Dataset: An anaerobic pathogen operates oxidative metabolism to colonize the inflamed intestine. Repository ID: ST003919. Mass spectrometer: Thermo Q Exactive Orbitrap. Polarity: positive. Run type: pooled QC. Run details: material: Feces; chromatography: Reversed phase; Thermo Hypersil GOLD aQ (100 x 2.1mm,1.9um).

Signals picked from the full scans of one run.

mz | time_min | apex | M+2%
342.1397 | 1.05 | 1.8e6 | -
317.1456 | 1.05 | 1.8e6 | -
638.2136 | 1.05 | 1.8e6 | -
377.1665 | 1.05 | 1.8e6 | -
234.1085 | 1.05 | 1.5e6 | -
309.1656 | 1.05 | 1.5e6 | -
253.1294 | 1.05 | 1.4e6 | -
76.0758 | 1.05 | 1.3e6 | -
333.1767 | 1.05 | 1.2e6 | -
225.1234 | 1.05 | 1.2e6 | -
374.2397 | 1.05 | 1.1e6 | -
325.1604 | 1.05 | 1.1e6 | -
261.1194 | 1.05 | 1.1e6 | -
188.1157 | 1.05 | 1.0e6 | -
271.1038 | 1.05 | 9.7e5 | -
347.1675 | 1.05 | 9.4e5 | -
505.1759 | 1.05 | 9.1e5 | -
800.2660 | 1.05 | 8.9e5 | -
330.1770 | 1.05 | 8.9e5 | -
199.0827 | 1.05 | 8.2e5 | -
245.1246 | 1.05 | 7.8e5 | -
335.1194 | 1.05 | 7.7e5 | -
136.5896 | 1.05 | 7.3e5 | -
446.1871 | 1.05 | 7.2e5 | -
399.2234 | 1.05 | 6.5e5 | -
115.0632 | 1.05 | 5.1e6 | -
177.0870 | 1.05 | 3.9e6 | -
258.1093 | 1.05 | 2.8e6 | -
173.0558 | 1.05 | 2.2e6 | -
248.1241 | 1.05 | 2.2e6 | -
88.0397 | 1.05 | 2.1e6 | -
333.2129 | 1.05 | 1.8e6 | -
254.1136 | 1.05 | 1.6e6 | -
189.0870 | 1.05 | 1.5e6 | -
164.0918 | 1.05 | 1.4e6 | -
207.0976 | 1.05 | 1.4e6 | -
482.1983 | 1.05 | 1.4e6 | -
244.1404 | 1.05 | 1.3e6 | -
275.1349 | 1.05 | 1.1e6 | -
456.1825 | 1.05 | 1.1e6 | -
343.1235 | 1.05 | 8.4e5 | -
419.1885 | 1.05 | 8.2e5 | -
291.1554 | 1.05 | 7.9e5 | -
468.1382 | 1.05 | 7.9e5 | -
273.0751 | 1.05 | 7.1e5 | -
293.1342 | 1.05 | 6.5e5 | -
198.0972 | 1.05 | 4.0e6 | -
221.0769 | 1.05 | 3.9e6 | -
317.2182 | 1.05 | 2.2e6 | -
204.0979 | 1.05 | 2.1e6 | -
221.1132 | 1.05 | 2.1e6 | -
476.1608 | 1.05 | 2.0e6 | -
252.1078 | 1.05 | 1.8e6 | -
195.0864 | 1.05 | 1.8e6 | -
180.0866 | 1.05 | 1.7e6 | -
360.2239 | 1.05 | 1.7e6 | -
244.1292 | 1.05 | 1.6e6 | -
594.2237 | 1.05 | 1.4e6 | -
278.0984 | 1.05 | 1.3e6 | -
179.1159 | 1.05 | 1.3e6 | -
139.5804 | 1.05 | 1.3e6 | -
187.6236 | 1.05 | 1.2e6 | -
167.1103 | 1.05 | 1.1e6 | -
188.0666 | 1.05 | 1.1e6 | -
109.0283 | 1.05 | 1.1e6 | -
295.1138 | 1.05 | 9.9e5 | -
243.1452 | 1.05 | 8.4e5 | -
149.0577 | 1.05 | 8.4e5 | -
180.6158 | 1.05 | 7.5e5 | -
618.2349 | 1.05 | 7.4e5 | -
305.1090 | 1.05 | 6.8e5 | -
74.0712 | 1.05 | 6.7e5 | -
213.1234 | 1.05 | 6.6e5 | -
332.1450 | 1.05 | 6.5e5 | -
228.1079 | 1.05 | 6.5e5 | -
287.1349 | 1.06 | 3.8e6 | -
242.1134 | 1.06 | 2.6e6 | -
264.1190 | 1.06 | 2.5e6 | -
335.0638 | 1.06 | 2.3e6 | -
157.0609 | 1.06 | 2.0e6 | -
278.1533 | 1.06 | 1.9e6 | -
564.2131 | 1.06 | 1.4e6 | -
434.1874 | 1.06 | 1.4e6 | -
192.0867 | 1.06 | 1.3e6 | -
113.7577 | 1.06 | 1.2e6 | -
462.1815 | 1.06 | 1.2e6 | -
624.2345 | 1.06 | 1.2e6 | -
361.1826 | 1.06 | 1.2e6 | -
339.1398 | 1.06 | 1.2e6 | -
181.1078 | 1.06 | 1.1e6 | -
457.1665 | 1.06 | 1.1e6 | -
247.1401 | 1.06 | 1.1e6 | -
129.0659 | 1.06 | 9.8e5 | -
228.1223 | 1.06 | 9.2e5 | -
152.1051 | 1.06 | 9.1e5 | -
210.0974 | 1.06 | 8.4e5 | -
331.1167 | 1.06 | 8.4e5 | -
127.0684 | 1.06 | 8.2e5 | -
357.1392 | 1.06 | 7.7e5 | -
234.0975 | 1.06 | 7.4e5 | -
319.1247 | 1.06 | 3.5e6 | -
347.2288 | 1.06 | 1.9e6 | -
133.0738 | 1.06 | 1.8e6 | -
328.1059 | 1.06 | 1.4e6 | -
494.2097 | 1.06 | 1.4e6 | -
114.3759 | 1.06 | 1.2e6 | -
390.1617 | 1.06 | 1.1e6 | -
281.0802 | 1.06 | 1.0e6 | -
94.0654 | 1.06 | 9.0e5 | -
74.0237 | 1.06 | 8.9e5 | -
127.0502 | 1.06 | 8.4e5 | -
445.2405 | 1.06 | 7.2e5 | -
695.2353 | 1.06 | 6.9e5 | -
178.0711 | 1.06 | 6.4e5 | -
376.1460 | 1.06 | 1.9e6 | -
97.0286 | 1.06 | 1.8e6 | -
174.1182 | 1.06 | 1.7e6 | -
214.1300 | 1.06 | 1.5e6 | -
85.0288 | 1.06 | 1.4e6 | -
163.0602 | 1.06 | 1.0e6 | -
183.0865 | 1.06 | 9.6e5 | -
273.1557 | 1.06 | 8.3e5 | -
450.1463 | 1.06 | 7.0e5 | -
236.1130 | 1.06 | 6.9e5 | -
286.1131 | 1.06 | 6.8e5 | -
395.1232 | 1.06 | 6.6e5 | -
336.1033 | 1.06 | 6.5e5 | -
88.0761 | 1.07 | 4.0e6 | -
218.1136 | 1.07 | 2.5e6 | -
173.0422 | 1.07 | 2.0e6 | -
159.1129 | 1.07 | 2.0e6 | -
303.2026 | 1.07 | 1.6e6 | -
306.0933 | 1.07 | 1.5e6 | -
261.1082 | 1.07 | 1.1e6 | -
145.0497 | 1.07 | 1.0e6 | -
503.2081 | 1.07 | 9.9e5 | -
252.1442 | 1.07 | 9.7e5 | -
297.1227 | 1.07 | 7.8e5 | -
286.0534 | 1.07 | 7.7e5 | -
411.1243 | 1.07 | 7.1e5 | -
460.1662 | 1.07 | 6.5e5 | -
162.0761 | 1.07 | 3.9e6 | -
369.1503 | 1.07 | 3.7e6 | -
184.0640 | 1.07 | 3.2e6 | -
202.0710 | 1.07 | 3.0e6 | -
374.1658 | 1.07 | 3.0e6 | -
249.1557 | 1.07 | 2.5e6 | -
325.1131 | 1.07 | 2.1e6 | -
220.0816 | 1.07 | 1.9e6 | -
245.1359 | 1.07 | 1.9e6 | -
335.1559 | 1.07 | 1.7e6 | -
245.1132 | 1.07 | 1.7e6 | -
361.1532 | 1.07 | 1.7e6 | -
218.1251 | 1.07 | 1.3e6 | -
363.1143 | 1.07 | 1.3e6 | -
190.1187 | 1.07 | 1.1e6 | -
145.1084 | 1.07 | 1.0e6 | -
113.0708 | 1.07 | 9.1e5 | -
223.0926 | 1.07 | 8.5e5 | -
217.0820 | 1.07 | 8.0e5 | -
462.2192 | 1.07 | 7.0e5 | -
70.0651 | 1.08 | 4.4e6 | -
171.0765 | 1.08 | 4.1e6 | -
249.0717 | 1.08 | 3.9e6 | -
377.1302 | 1.08 | 3.6e6 | -
123.0552 | 1.08 | 2.9e6 | -
359.1559 | 1.08 | 2.3e6 | -
212.1128 | 1.08 | 1.6e6 | -
375.2235 | 1.08 | 1.5e6 | -
127.0389 | 1.08 | 1.4e6 | -
406.1569 | 1.08 | 1.3e6 | -
359.1671 | 1.08 | 1.1e6 | -
323.1451 | 1.08 | 9.1e5 | -
117.0676 | 1.08 | 9.1e5 | -
353.1554 | 1.08 | 8.1e5 | -
416.1773 | 1.08 | 8.0e5 | -
291.1298 | 1.08 | 7.7e5 | -
287.1242 | 1.08 | 7.6e5 | -
407.1773 | 1.08 | 7.5e5 | -
256.0934 | 1.08 | 7.3e5 | -
159.0514 | 1.08 | 7.1e5 | -
126.0662 | 1.08 | 7.0e5 | -
379.1460 | 1.08 | 6.6e5 | -
219.0976 | 1.08 | 4.6e6 | -
310.1133 | 1.08 | 4.0e6 | -
138.0550 | 1.08 | 3.1e6 | -
320.1450 | 1.08 | 3.1e6 | 29
198.0874 | 1.08 | 2.8e6 | -
186.0762 | 1.08 | 2.4e6 | -
143.0816 | 1.08 | 2.3e6 | -
351.1761 | 1.08 | 2.2e6 | -
330.1397 | 1.08 | 2.0e6 | -
313.1140 | 1.08 | 1.8e6 | -
329.1565 | 1.08 | 1.7e6 | -
260.1241 | 1.08 | 1.5e6 | -
172.0716 | 1.08 | 1.5e6 | -
391.1830 | 1.08 | 1.2e6 | -
322.1242 | 1.08 | 1.2e6 | -
203.6097 | 1.08 | 1.1e6 | -
373.1715 | 1.08 | 8.7e5 | -
